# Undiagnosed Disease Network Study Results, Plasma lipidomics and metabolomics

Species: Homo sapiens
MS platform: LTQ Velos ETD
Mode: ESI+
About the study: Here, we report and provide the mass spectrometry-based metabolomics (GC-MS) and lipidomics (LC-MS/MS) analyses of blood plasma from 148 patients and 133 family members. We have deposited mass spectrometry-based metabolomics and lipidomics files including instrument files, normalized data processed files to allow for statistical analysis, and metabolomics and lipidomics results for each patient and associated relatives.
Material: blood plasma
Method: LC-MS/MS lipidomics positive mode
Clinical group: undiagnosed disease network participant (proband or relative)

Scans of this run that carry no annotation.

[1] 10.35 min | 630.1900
strong (>30%): 223.1550 355.1106 357.0890 372.1717 373.1561 453.3280 595.2745 611.4106 612.5259 613.4323
medium (5-30%): 225.1349 356.1217 371.0014 447.1354 510.3929 545.0718 567.2979 594.4902

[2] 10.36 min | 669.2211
strong (>30%): 357.1644 369.2582 571.4062 584.2516 587.3055 605.4193 606.1624 609.3835 611.5168 633.3912 634.4127 650.7092 651.6085 652.5975
medium (5-30%): 343.3824 539.4846 613.3019 616.0946

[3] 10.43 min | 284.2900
strong (>30%): 266.1374 267.1974
medium (5-30%): 96.0131 139.0268 178.0916 199.1341 200.0004 206.1931 210.0868 220.0494 224.0527 225.1524 239.1518 241.1815 248.1891 249.1919 252.1208 256.2107

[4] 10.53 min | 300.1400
strong (>30%): 282.2174 283.2206
medium (5-30%): 136.0247 168.8640 186.1638 200.8632 226.2352
weak (<5%): 137.1376 151.9143 191.0894 212.0049 222.0376 225.1575 235.1491 246.9869 254.0941 258.0656 259.2599

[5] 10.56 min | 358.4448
strong (>30%): 266.1974 298.3171 322.2931 341.3315
medium (5-30%): 125.1456 200.9402 235.0153 262.2750 269.3270 270.2186 271.1884 290.2361 296.1973 315.1271 317.2067 318.0003 319.9744 349.4273

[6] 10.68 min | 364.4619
strong (>30%): 320.2956 346.3106 347.3236
medium (5-30%): 170.1706 195.2208 203.1041 207.2323 253.2409 262.2520 281.1253 284.9279 288.2226 305.2421 307.2583 318.9977 328.3045 336.1349 348.3534

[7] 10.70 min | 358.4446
strong (>30%): 258.2027 265.0489 284.7461 299.2423 323.1145 337.7896 340.2434 341.1445
medium (5-30%): 133.0804 144.0285 146.9636 161.1259 194.9134 211.0523 215.0546 237.2854 282.2633 297.6797

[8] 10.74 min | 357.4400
strong (>30%): 357.4393
medium (5-30%): 356.4331 357.1472
weak (<5%): 356.3505 357.3078 357.3498

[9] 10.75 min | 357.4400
strong (>30%): 265.2009 283.2375 339.3037
medium (5-30%): 209.0237 213.8688 227.1154 247.0851 264.2371 296.2968 297.1337 299.1505 301.2674 309.2211 311.2933 312.2754 315.0204 316.1353 340.2409

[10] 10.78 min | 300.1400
strong (>30%): 283.1954
medium (5-30%): 112.0623 114.1057 182.1014 189.1279 204.0941 254.1866 258.2986 266.1393 269.0841 272.3005 282.1895
weak (<5%): 121.0945 151.9422 153.0696 255.0953 265.1763

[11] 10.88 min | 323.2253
strong (>30%): 305.1311
medium (5-30%): 111.1192 129.0409 148.9365 181.2105 191.2166 209.2383 221.0761 235.2116 239.2637 262.2206 263.1329 265.1601 267.1665 279.1321 280.2618 287.2526 306.0319

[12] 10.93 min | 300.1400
strong (>30%): 283.1998
medium (5-30%): 86.1089 107.1046 149.1948 199.1067 212.2061 239.1999 240.0887 241.2254 272.2832 282.1930
weak (<5%): 157.1717 198.0820 225.0794 225.7998 254.2379 256.1100 257.1192

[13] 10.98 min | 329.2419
strong (>30%): 329.2426
medium (5-30%): 226.8862 268.2635
weak (<5%): 98.9842 164.9210 183.0630 215.0706 216.0739 255.1202 283.2631 311.2931

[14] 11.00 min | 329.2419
strong (>30%): 268.2817
medium (5-30%): 237.2973 250.9978 253.0091 255.1753 269.3114 283.2816 311.2992 312.2780
weak (<5%): 136.9539 175.1611 181.1366 182.9766 187.0924 197.1922 241.1628 284.3426 293.1867

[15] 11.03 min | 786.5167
strong (>30%): 184.0733
medium (5-30%): 705.4661
weak (<5%): 124.9997 311.2946 509.3335

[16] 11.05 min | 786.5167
strong (>30%): 184.0187 502.1644 688.1890 701.1622 705.0217 705.6534 728.3593 729.4418 768.5900 769.6046
medium (5-30%): 350.1390 618.5408 702.0743 723.3679 726.1922 727.0777 741.6617 750.8003

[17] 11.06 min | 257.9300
strong (>30%): 226.2194 239.1587 240.2227 241.1697
medium (5-30%): 85.0832 112.9226 115.0839 119.9252 130.0622 158.1779 169.1333 173.1929 183.0600 194.0176 197.0452 216.0737 231.1605 237.1636

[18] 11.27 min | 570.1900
strong (>30%): 371.1277 477.3056 521.1379 552.4364 553.4480
medium (5-30%): 227.1726 283.2500 373.1166 476.3910 478.3429 484.4271 485.1455 507.0601 511.3225 520.2026 534.6543 551.3420
weak (<5%): 513.3164

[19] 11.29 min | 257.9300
strong (>30%): 240.1926 241.0915
medium (5-30%): 129.1248 159.1476 166.1700 170.1103 173.2221 184.0844 197.0579 198.1602 200.2040 211.0982 215.0419 216.2170 226.1313 229.0490 230.2082 239.1530

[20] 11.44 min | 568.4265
strong (>30%): 338.2808 476.3356
medium (5-30%): 430.3419 550.4363
weak (<5%): 187.1392 429.3400 458.3243

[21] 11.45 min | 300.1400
strong (>30%): 254.1754 282.2782 283.1422
medium (5-30%): 135.9389 138.0732 168.1624 171.1269 185.0305 187.1127 192.0886 195.1170 199.0468 214.9407 239.9591 241.0958 257.0170 265.2448 283.9621

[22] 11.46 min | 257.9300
strong (>30%): 239.1756 240.0446 241.1343
medium (5-30%): 103.0918 104.0578 138.1224 151.0127 157.0134 170.0456 179.0997 197.1402 203.1575 211.0639 212.1010 215.9833 226.2020 229.0673 235.2971

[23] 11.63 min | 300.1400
strong (>30%): 240.2675 241.1008 263.8917 282.3171 283.1653 283.8540
medium (5-30%): 85.9521 127.1223 158.8767 175.1688 198.0709 201.8840 215.1150 219.1288 239.0695 258.1412 259.0574 265.3261

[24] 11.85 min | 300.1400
strong (>30%): 300.1448
medium (5-30%): 299.3142
weak (<5%): 300.0273 300.0899 300.2160 300.2641 300.2803 300.3131

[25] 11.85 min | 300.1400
strong (>30%): 176.0440 240.1488 282.2319 283.1487
medium (5-30%): 109.0848 168.9539 195.1250 200.0467 201.1940 216.1045 254.2356 264.2865 265.1533 272.2650 283.7553
weak (<5%): 90.0142 237.2095 291.7155

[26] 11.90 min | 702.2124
strong (>30%): 355.0705
medium (5-30%): 149.0446 223.0640 225.0425 266.9997 281.0511 285.0101 299.0602 341.0173 359.0288 370.6909 429.0843 535.3391 619.4075 659.9240 675.8419
weak (<5%): 219.8114 237.0565

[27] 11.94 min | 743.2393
strong (>30%): 184.1278 514.4937 581.2985 595.3550 645.4293 660.4858 697.4732 699.4171 724.6753 725.5689
medium (5-30%): 260.1797 413.1011 614.4617 623.6299 631.3906 658.5290 680.3341 726.6439

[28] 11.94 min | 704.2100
strong (>30%): 371.0559 429.0972 431.1137 445.0963 447.1054 669.2310
medium (5-30%): 223.1610 224.0929 355.1469 357.0304 372.1489 373.0909 430.1513 446.1983 521.1913 619.4981 652.8538 668.6214

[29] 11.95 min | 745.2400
strong (>30%): 239.2985 440.3638 577.5495 625.4446 655.7019 656.6265 660.3080 685.5930 687.0768 709.1427 727.4134 728.5695
medium (5-30%): 313.3553 353.1649 604.6886 654.3087 681.9739 701.9570

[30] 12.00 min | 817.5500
strong (>30%): 576.1706 632.1644
medium (5-30%): 219.0795 575.5072 688.1813 800.5394
weak (<5%): 630.5671 799.5948

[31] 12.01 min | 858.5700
strong (>30%): 761.3688 773.2721 802.5182 840.6821
medium (5-30%): 522.8909 580.1999 643.7314 696.1223 722.5886 760.3404 774.1404 795.4739 797.9446 799.9092 801.3475 822.3408 839.4618 841.7101

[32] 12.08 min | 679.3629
strong (>30%): 661.4203 662.3104
medium (5-30%): 175.0674 176.1688 363.2150 367.0910 543.2244 547.3815 593.1259 594.7004 618.8370 619.5074 620.4971 621.5071 623.3329 643.3607 647.4357 653.0756

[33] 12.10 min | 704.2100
strong (>30%): 371.0992 373.0844 429.1003 430.1152 431.1695 445.1548 446.1187 447.0958 619.4874 669.1635 686.3750 687.4681
medium (5-30%): 222.9661 354.9918 357.1100 372.1403 644.3640 653.2573

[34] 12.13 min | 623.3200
strong (>30%): 433.1546 434.1575 623.3175
medium (5-30%): 147.1170 244.9976 377.0915 378.0952 435.1599
weak (<5%): 148.1204 189.1640 223.0522 239.0471 279.1140 295.1097 296.1129 321.0294 510.1910 566.2516

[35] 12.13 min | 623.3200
strong (>30%): 433.1146 434.0984 566.1752
medium (5-30%): 279.0480 320.9728 336.1419 352.1181 377.0232 378.0305 435.1065 453.0802 454.0606 509.1581 510.1220 511.1969 565.1934 567.2480
weak (<5%): 295.0410

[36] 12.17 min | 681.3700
strong (>30%): 622.3139
medium (5-30%): 262.1409 500.5547 501.5598 621.3230 663.6498
weak (<5%): 502.5742 518.4455 519.5569 561.3384 623.6896 645.6976

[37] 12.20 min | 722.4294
strong (>30%): 659.2715 705.4557
medium (5-30%): 184.0893 270.2585 309.1523 470.9942 597.2977 615.7101 621.2772 624.6491 636.9691 647.2964 660.2761 661.3809 677.2014 678.2452 679.4135 704.3998

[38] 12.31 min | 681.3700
strong (>30%): 262.1686 500.3887 622.1624
medium (5-30%): 256.2924 263.2584 501.4743 502.5443 503.5077 518.5295 595.3528 596.3981 617.7400 618.4215 621.1761 662.5438 663.2582 664.4797 672.7770

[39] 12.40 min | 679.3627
strong (>30%): 253.2386 465.4973 515.0280 559.1870 587.4338 619.2856 661.3975 662.3481
medium (5-30%): 245.0963 310.1029 410.3688 536.2343 546.7991 575.3414 618.2783 621.3009 636.5337 637.8824

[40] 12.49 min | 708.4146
strong (>30%): 621.2912 622.4561 623.2119 648.3329 663.4103 690.4127 691.4271
medium (5-30%): 388.2224 442.1924 617.1631 623.9201 626.3864 636.3423 645.7880 649.1977 650.0850 673.5806 689.5374

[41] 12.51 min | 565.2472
strong (>30%): 509.1342
medium (5-30%): 215.0593 271.2073 279.1431 335.0869 453.0546 547.4367
weak (<5%): 241.1067 505.3362 546.4862 548.2986

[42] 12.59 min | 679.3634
strong (>30%): 661.4931 662.5063
medium (5-30%): 328.2008 354.1499 358.2932 479.4304 533.4929 536.3127 547.3756 567.3315 581.2597 594.2860 596.0206 619.4048 621.4498 622.5894 635.5894 670.0059

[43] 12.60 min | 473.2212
strong (>30%): 361.1928 417.1590 417.2558 473.2221
medium (5-30%): 147.0208 165.0312 305.1304 361.0957
weak (<5%): 117.0101 210.9915 229.0030 305.0334 357.1467

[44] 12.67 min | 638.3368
strong (>30%): 582.1623 621.2860 629.6211
medium (5-30%): 350.3910 553.0273 578.8027 580.2433 581.0786 620.2467
weak (<5%): 343.7615 378.2716 444.3943 520.3086 553.9667 567.1237 578.0702 602.7147 603.4019

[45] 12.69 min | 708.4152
strong (>30%): 621.2324 623.1932 648.0873 663.5908 690.6577 691.4573
medium (5-30%): 311.2059 353.2111 357.2465 437.3567 619.3653 622.3251 624.0757 649.0379 649.9610 650.7790 672.2741 689.8814

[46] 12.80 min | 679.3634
strong (>30%): 661.2219 662.4033
medium (5-30%): 299.1934 594.0807 605.7608 616.3433 619.0342 620.5646 621.3546 633.3676 635.3068 643.5952
weak (<5%): 273.1656 309.2732 573.4820 581.1929 595.1024 653.7617

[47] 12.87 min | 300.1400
strong (>30%): 282.1999 283.1893
medium (5-30%): 80.9150 96.1042 114.0376 194.1908 200.2573 226.2565 229.1157 239.1121 240.2140 241.2978 243.1189 244.2465 244.8571 247.1483 259.0674 284.0452

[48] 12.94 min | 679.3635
strong (>30%): 661.3024 662.3977
medium (5-30%): 265.1760 309.2444 371.1374 396.7821 419.3548 594.1191 619.3328 620.3392 621.2407 623.2294 634.7792 643.2733 647.3937 648.5817 649.8420
weak (<5%): 631.3675

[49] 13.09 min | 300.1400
strong (>30%): 282.1866 283.1343
medium (5-30%): 197.1906 241.0229 256.2170 258.1494 279.8698
weak (<5%): 105.9269 124.0484 135.0471 153.0810 198.7824 210.8883 216.9363 242.1719 244.2302 265.2730 283.7740

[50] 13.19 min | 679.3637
strong (>30%): 661.5006 662.4401
medium (5-30%): 441.3476 535.4229 549.4120 594.1183 616.3340 618.4935 619.2806 620.5532 621.5052 623.4966 643.4689 649.5308 660.8308
weak (<5%): 177.1868 610.9756 633.6783

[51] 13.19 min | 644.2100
strong (>30%): 98.0614 99.8645 106.9439 125.9515 155.1637 162.1445 203.8910 260.7712 260.9312 275.2353 330.1557 368.7355 504.7529 538.0317 593.8832 625.4548

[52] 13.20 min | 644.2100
strong (>30%): 356.9799 371.0809 459.1109 595.0090 626.3923 627.3519
medium (5-30%): 355.0341 356.0558 372.0580 372.9797 447.1057 559.1554 584.0651 585.0463 586.5063 606.0789 608.9471 625.4095

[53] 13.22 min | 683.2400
strong (>30%): 598.0667 622.3892 623.3800 625.4037 664.6851 665.4639
medium (5-30%): 357.1672 371.1570 383.3349 455.9650 558.6204 580.4595 599.0157 624.4338 627.3784 639.6799 648.0366 666.4705

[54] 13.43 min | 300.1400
strong (>30%): 114.0313 240.1915 282.3552 283.2563
medium (5-30%): 84.1139 110.9151 115.0145 125.0846 142.0417 152.8572 157.1740 174.0978 200.9755 255.2028 259.2728 264.2683 266.0502 284.2000

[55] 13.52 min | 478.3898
strong (>30%): 460.3661 461.2993
medium (5-30%): 167.9108 347.2105 349.1740 357.0433 391.3054 393.0213 415.2454 417.7440 418.3896 419.2888 420.2743 435.9998 459.7562 466.0113 470.1135 478.3933

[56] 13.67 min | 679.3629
strong (>30%): 661.4028 662.4227
medium (5-30%): 183.9562 483.5412 543.4866 594.2599 605.3452 619.5314 620.7576 621.5536 623.3079 660.3972
weak (<5%): 513.3834 535.2216 549.3604 599.3883 615.9076 616.8793

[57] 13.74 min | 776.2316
strong (>30%): 184.0734 355.0701
medium (5-30%): 149.0449 223.0636 225.0433 266.9983 281.0514 285.0098 299.0616 341.0182 359.0288 415.0383 429.0885
weak (<5%): 147.0662 207.0325 221.0848 344.9770 371.1033

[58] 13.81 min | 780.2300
strong (>30%): 744.9706
medium (5-30%): 281.0170 281.9887 282.9354 298.9310 357.0615 373.0149 374.0629 430.3044 431.0052 432.0835 433.0333 447.1115 449.0626 505.1000 506.0189 507.0748 743.6697

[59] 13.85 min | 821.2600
strong (>30%): 380.8434 694.5926 705.3884 735.8804 747.2089 760.8547 761.7712 762.5314 776.9962 803.6107 811.8100
medium (5-30%): 221.1983 461.3409 483.2073 542.2444 647.4003 757.6069 792.2234

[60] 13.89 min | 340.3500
strong (>30%): 305.2573 323.2672
medium (5-30%): 303.3382 304.2561 322.2715
weak (<5%): 128.0831 185.0661 199.1090 213.2403 241.2206 255.2377 256.2824 270.2999 284.2527
